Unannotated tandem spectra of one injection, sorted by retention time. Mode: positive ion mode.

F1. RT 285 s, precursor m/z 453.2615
134.112 ... 155;
137.090 ... 135;
143.087 ... 267;
145.104 ... 144;
153.109 ... 155;
154.073 ... 152;
161.797 ... 172;
161.838 ... 167;
163.119 ... 198;
172.896 ... 141;
175.113 ... 259;
177.169 ... 141;
191.120 ... 138;
206.105 ... 135;
215.188 ... 167;
216.144 ... 135;
221.047 ... 155;
227.126 ... 207;
233.146 ... 210;
235.094 ... 138;
244.134 ... 161;
245.082 ... 253;
253.979 ... 144;
263.149 ... 147;
283.088 ... 147;
293.139 ... 187;
293.180 ... 135;
315.116 ... 135;
351.219 ... 144;
361.194 ... 135;
392.259 ... 193;
433.261 ... 207;
439.243 ... 144;
450.244 ... 147;
451.260 ... 1000;
451.317 ... 216

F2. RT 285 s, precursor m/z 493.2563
64.011 ... 268;
90.960 ... 287;
119.085 ... 268;
123.076 ... 411;
125.059 ... 282;
125.094 ... 378;
144.056 ... 258;
145.102 ... 292;
148.843 ... 268;
153.090 ... 287;
170.055 ... 278;
173.103 ... 273;
173.128 ... 349;
175.070 ... 388;
178.128 ... 306;
193.152 ... 268;
209.082 ... 301;
209.117 ... 397;
220.146 ... 383;
228.130 ... 273;
235.101 ... 287;
249.112 ... 392;
267.116 ... 368;
277.177 ... 316;
280.145 ... 273;
305.165 ... 407;
363.003 ... 268;
378.193 ... 278;
393.183 ... 287;
395.202 ... 364;
419.277 ... 359;
433.274 ... 278;
475.305 ... 273;
490.234 ... 282;
490.285 ... 344;
491.299 ... 1000

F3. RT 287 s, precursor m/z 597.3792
99.044 ... 223;
147.081 ... 235;
147.116 ... 223;
155.102 ... 247;
167.065 ... 335;
167.101 ... 223;
181.084 ... 279;
183.123 ... 247;
187.076 ... 227;
191.108 ... 347;
209.079 ... 339;
209.151 ... 371;
211.093 ... 287;
214.142 ... 251;
227.129 ... 295;
245.064 ... 243;
245.136 ... 431;
281.117 ... 247;
300.164 ... 235;
307.188 ... 323;
336.229 ... 223;
353.228 ... 698;
373.201 ... 251;
379.208 ... 303;
381.235 ... 283;
409.253 ... 391;
410.255 ... 355;
425.222 ... 291;
460.247 ... 227;
479.244 ... 323;
538.363 ... 379;
580.324 ... 327;
591.416 ... 243;
594.335 ... 395;
595.259 ... 426;
595.337 ... 1000

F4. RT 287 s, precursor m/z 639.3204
101.031 ... 399;
107.049 ... 595;
109.067 ... 367;
125.093 ... 658;
151.125 ... 367;
163.110 ... 361;
183.101 ... 481;
191.105 ... 601;
211.094 ... 411;
215.141 ... 449;
220.117 ... 361;
227.131 ... 544;
235.131 ... 361;
257.139 ... 380;
267.130 ... 373;
297.104 ... 380;
347.179 ... 443;
355.244 ... 506;
405.215 ... 532;
411.223 ... 367;
415.231 ... 405;
420.209 ... 399;
423.238 ... 538;
433.173 ... 430;
437.209 ... 380;
449.213 ... 551;
451.192 ... 1000;
453.207 ... 456;
467.224 ... 709;
481.236 ... 380;
535.262 ... 405;
579.316 ... 405;
595.305 ... 424;
636.365 ... 392;
637.320 ... 557;
637.384 ... 626

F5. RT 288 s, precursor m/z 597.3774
107.091 ... 294;
123.078 ... 190;
124.053 ... 194;
127.071 ... 197;
131.080 ... 259;
140.103 ... 190;
177.059 ... 190;
187.105 ... 208;
193.116 ... 211;
198.114 ... 218;
207.109 ... 277;
211.095 ... 322;
211.152 ... 201;
233.150 ... 201;
249.178 ... 208;
277.309 ... 218;
279.108 ... 225;
327.149 ... 249;
331.186 ... 246;
335.218 ... 325;
337.217 ... 197;
353.227 ... 470;
365.195 ... 263;
377.182 ... 246;
379.207 ... 370;
380.209 ... 249;
406.654 ... 194;
409.256 ... 311;
479.219 ... 215;
532.274 ... 194;
577.339 ... 280;
579.295 ... 228;
579.346 ... 311;
594.328 ... 346;
595.278 ... 342;
595.339 ... 1000

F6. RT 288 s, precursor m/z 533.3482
107.045 ... 339;
123.077 ... 335;
124.999 ... 309;
132.823 ... 304;
137.089 ... 439;
149.094 ... 326;
153.092 ... 382;
184.072 ... 865;
184.120 ... 343;
193.132 ... 369;
205.093 ... 274;
229.032 ... 296;
273.156 ... 270;
281.137 ... 335;
291.155 ... 278;
295.136 ... 374;
303.125 ... 356;
319.148 ... 309;
334.173 ... 335;
335.186 ... 582;
345.229 ... 348;
377.195 ... 309;
377.225 ... 387;
387.239 ... 339;
393.226 ... 283;
417.222 ... 474;
417.264 ... 322;
419.238 ... 391;
435.260 ... 465;
459.245 ... 296;
471.268 ... 296;
513.284 ... 352;
515.365 ... 335;
531.290 ... 1000;
531.296 ... 926;
531.362 ... 365

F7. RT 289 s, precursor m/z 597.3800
107.082 ... 332;
125.099 ... 473;
149.081 ... 291;
171.102 ... 315;
197.079 ... 531;
203.139 ... 353;
211.101 ... 618;
213.117 ... 332;
227.122 ... 386;
228.128 ... 282;
231.132 ... 311;
267.146 ... 465;
293.177 ... 328;
335.215 ... 818;
351.185 ... 278;
353.225 ... 523;
379.206 ... 336;
380.234 ... 278;
402.216 ... 382;
409.180 ... 556;
409.250 ... 295;
410.182 ... 419;
421.222 ... 295;
422.211 ... 303;
423.198 ... 652;
424.205 ... 510;
425.212 ... 282;
437.208 ... 515;
439.225 ... 490;
455.226 ... 295;
479.261 ... 340;
491.856 ... 286;
579.341 ... 340;
594.329 ... 506;
594.367 ... 286;
595.336 ... 1000

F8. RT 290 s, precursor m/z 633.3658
105.072 ... 320;
131.080 ... 225;
147.078 ... 206;
149.093 ... 246;
155.105 ... 219;
191.097 ... 249;
207.093 ... 200;
213.112 ... 271;
214.116 ... 191;
227.131 ... 243;
228.040 ... 197;
231.131 ... 200;
243.128 ... 286;
275.174 ... 203;
291.152 ... 280;
305.166 ... 225;
319.183 ... 228;
333.206 ... 222;
335.219 ... 1000;
336.288 ... 191;
347.191 ... 237;
365.194 ... 200;
366.201 ... 234;
377.235 ... 302;
379.209 ... 240;
383.242 ... 342;
397.229 ... 298;
415.227 ... 446;
425.199 ... 252;
445.244 ... 261;
453.246 ... 215;
515.257 ... 209;
630.370 ... 289;
631.354 ... 409;
631.411 ... 326;
633.360 ... 566

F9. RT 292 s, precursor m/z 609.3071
95.095 ... 312;
118.862 ... 382;
126.099 ... 323;
131.090 ... 312;
150.061 ... 355;
185.003 ... 317;
190.112 ... 333;
191.814 ... 307;
193.074 ... 307;
197.078 ... 516;
209.077 ... 936;
213.114 ... 312;
251.130 ... 506;
293.719 ... 328;
295.159 ... 393;
332.190 ... 333;
351.165 ... 457;
351.237 ... 333;
357.211 ... 323;
365.193 ... 377;
365.234 ... 317;
367.210 ... 495;
392.227 ... 360;
407.206 ... 344;
421.185 ... 672;
423.205 ... 1000;
427.227 ... 355;
435.201 ... 887;
437.209 ... 307;
471.355 ... 328;
473.217 ... 489;
529.380 ... 339;
533.272 ... 328;
593.324 ... 333;
607.293 ... 328;
607.345 ... 662

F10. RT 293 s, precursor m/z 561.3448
97.102 ... 354;
107.087 ... 262;
111.079 ... 330;
121.064 ... 167;
125.097 ... 804;
126.103 ... 165;
133.098 ... 177;
137.057 ... 184;
139.076 ... 373;
157.089 ... 487;
171.102 ... 930;
172.109 ... 167;
213.110 ... 295;
227.130 ... 915;
228.134 ... 165;
231.119 ... 184;
245.136 ... 474;
249.144 ... 190;
281.174 ... 293;
355.212 ... 281;
361.196 ... 218;
364.214 ... 188;
369.223 ... 369;
373.221 ... 427;
374.218 ... 214;
377.215 ... 190;
387.228 ... 169;
388.236 ... 167;
401.216 ... 342;
421.257 ... 280;
445.261 ... 245;
517.329 ... 175;
525.304 ... 336;
543.324 ... 266;
559.318 ... 447;
561.339 ... 1000

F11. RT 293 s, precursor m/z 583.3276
107.081 ... 243;
121.061 ... 196;
125.099 ... 280;
139.076 ... 304;
153.094 ... 194;
167.067 ... 228;
171.103 ... 275;
171.135 ... 194;
183.099 ... 277;
205.082 ... 220;
207.141 ... 214;
211.094 ... 433;
213.117 ... 217;
227.125 ... 520;
244.859 ... 196;
249.113 ... 246;
257.072 ... 194;
265.104 ... 358;
267.129 ... 240;
293.160 ... 196;
305.163 ... 202;
365.190 ... 223;
387.242 ... 338;
395.201 ... 1000;
396.208 ... 194;
397.223 ... 266;
399.197 ... 217;
409.217 ... 561;
410.222 ... 335;
423.195 ... 532;
424.199 ... 301;
437.211 ... 584;
522.316 ... 211;
580.352 ... 335;
581.330 ... 743;
581.409 ... 275

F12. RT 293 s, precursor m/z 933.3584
109.067 ... 359;
109.936 ... 395;
120.077 ... 353;
131.053 ... 371;
137.058 ... 581;
149.057 ... 359;
155.089 ... 371;
159.041 ... 1000;
177.089 ... 347;
184.075 ... 419;
212.084 ... 353;
216.039 ... 467;
235.094 ... 389;
245.149 ... 491;
261.095 ... 353;
289.197 ... 353;
307.119 ... 359;
316.280 ... 533;
331.186 ... 419;
405.218 ... 359;
407.145 ... 353;
413.128 ... 539;
419.188 ... 497;
440.160 ... 491;
468.262 ... 377;
473.265 ... 353;
489.263 ... 748;
507.041 ... 407;
535.312 ... 353;
547.998 ... 371;
563.202 ... 389;
571.285 ... 431;
583.329 ... 479;
593.304 ... 443;
740.264 ... 359;
931.511 ... 395

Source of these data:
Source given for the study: LapTop
MS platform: maXis
Study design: 47 runs from 96-well plate positions, measured on a maXis instrument.
Dataset: LapTop v2
